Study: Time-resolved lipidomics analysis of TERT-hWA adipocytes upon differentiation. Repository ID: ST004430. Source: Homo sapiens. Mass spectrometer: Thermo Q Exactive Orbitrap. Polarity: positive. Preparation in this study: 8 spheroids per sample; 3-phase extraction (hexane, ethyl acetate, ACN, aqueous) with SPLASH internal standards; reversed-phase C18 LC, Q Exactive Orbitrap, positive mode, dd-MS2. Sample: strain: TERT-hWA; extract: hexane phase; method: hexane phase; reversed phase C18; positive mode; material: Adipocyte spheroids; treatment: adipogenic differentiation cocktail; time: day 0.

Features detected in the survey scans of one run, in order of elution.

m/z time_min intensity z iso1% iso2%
368.2798 2.25 1.9e5 - - -
261.2427 2.25 1.7e5 - - -
329.2112 2.25 1.3e5 - - -
340.2485 2.25 1.3e5 - - -
434.1703 2.25 9.2e4 1 37 -
278.2693 2.25 7.8e4 - - -
374.2902 2.25 7.5e4 - - -
323.2217 2.25 7.4e4 - - -
389.1121 2.25 6.9e4 - - -
258.2794 2.25 5.5e4 - - -
267.1598 2.25 5.1e4 - - -
271.1906 2.25 4.6e4 - - -
283.1906 2.25 4.5e4 - - -
293.1744 2.25 4.3e4 - - -
253.2162 2.25 3.7e4 - - -
388.2695 2.25 3.1e4 - - -
411.0942 2.25 2.8e4 - - -
406.1387 2.25 2.6e4 - - -
367.2480 2.25 2.5e4 - - -
629.3703 2.25 2.2e4 - - -
432.2811 2.25 1.9e4 - - -
422.3481 2.29 1.1e5 1 24 -
432.1964 2.29 8.2e4 - - -
283.2256 2.29 4.2e4 - - -
328.2850 2.29 3.0e4 - - -
542.4272 2.29 2.6e4 - - -
368.8100 2.29 2.6e4 - - -
298.2743 2.29 2.6e4 - - -
271.2270 2.29 2.2e4 - - -
556.7857 2.29 2.1e4 - - -
266.1966 2.29 2.0e4 - - -
392.2651 2.29 2.0e4 - - -
272.1496 2.29 1.7e4 - - -
378.3217 2.34 1.3e5 - - -
325.2366 2.34 5.1e4 - - -
488.7987 2.34 2.5e4 - - -
364.8503 2.34 2.0e4 - - -
420.2599 2.38 9.6e4 - - -
350.2905 2.38 6.2e4 - - -
342.3007 2.38 5.8e4 - - -
318.1663 2.38 2.9e4 - - -
498.4006 2.38 2.7e4 - - -
290.1349 2.38 2.5e4 - - -
298.2378 2.38 1.8e4 - - -
530.4058 2.43 1.2e5 1 30 -
429.3192 2.43 9.3e4 - - -
628.4635 2.43 6.3e4 - - -
350.8224 2.43 5.0e4 - - -
507.3301 2.43 4.5e4 - - -
414.8683 2.43 4.0e4 - - -
369.2641 2.43 3.7e4 - - -
463.3429 2.43 3.6e4 - - -
382.8376 2.43 3.4e4 - - -
458.7865 2.43 2.7e4 - - -
406.3170 2.43 2.5e4 - - -
410.3483 2.43 1.8e4 - - -
330.1913 2.43 1.8e4 - - -
304.8947 2.47 1.1e5 - - -
378.2854 2.47 9.7e4 - - -
407.3370 2.47 4.6e4 - - -
408.2600 2.47 2.0e4 - - -
269.1749 2.47 1.9e4 - - -
305.2689 2.52 1.1e5 - - -
287.2220 2.52 1.1e5 - - -
584.4376 2.52 9.8e4 - - -
463.3033 2.52 6.0e4 - - -
385.2929 2.52 5.3e4 - - -
273.2251 2.52 3.4e4 - - -
293.2477 2.52 3.0e4 - - -
296.8629 2.52 2.7e4 - - -
294.8785 2.52 2.6e4 - - -
295.9570 2.52 2.5e4 - - -
332.2798 2.56 1.9e5 - - -
397.2952 2.56 1.6e5 1 22 -
419.2773 2.56 9.1e4 - - -
309.2043 2.56 8.5e4 - - -
291.2317 2.56 4.4e4 - - -
368.3164 2.56 4.3e4 - - -
348.2749 2.56 3.1e4 - - -
482.8560 2.56 3.0e4 - - -
436.7978 2.56 2.5e4 - - -
350.2541 2.56 2.2e4 - - -
490.7969 2.56 1.9e4 - - -
308.2223 2.61 1.7e5 - - -
540.4118 2.61 1.4e5 - - -
341.2667 2.61 7.0e4 - - -
305.2114 2.61 6.2e4 - - -
311.2214 2.61 5.7e4 - - -
460.7838 2.61 2.6e4 - - -
320.2436 2.61 1.9e4 - - -
375.2508 2.65 1.0e5 - - -
732.5477 2.65 9.1e4 1 37 -
334.2953 2.65 6.2e4 - - -
353.2679 2.65 5.9e4 - - -
306.2642 2.65 5.8e4 - - -
265.1803 2.65 5.4e4 - - -
746.5632 2.65 3.1e4 - - -
420.8120 2.65 3.0e4 - - -
335.2793 2.65 2.5e4 - - -
267.2320 2.65 2.4e4 - - -
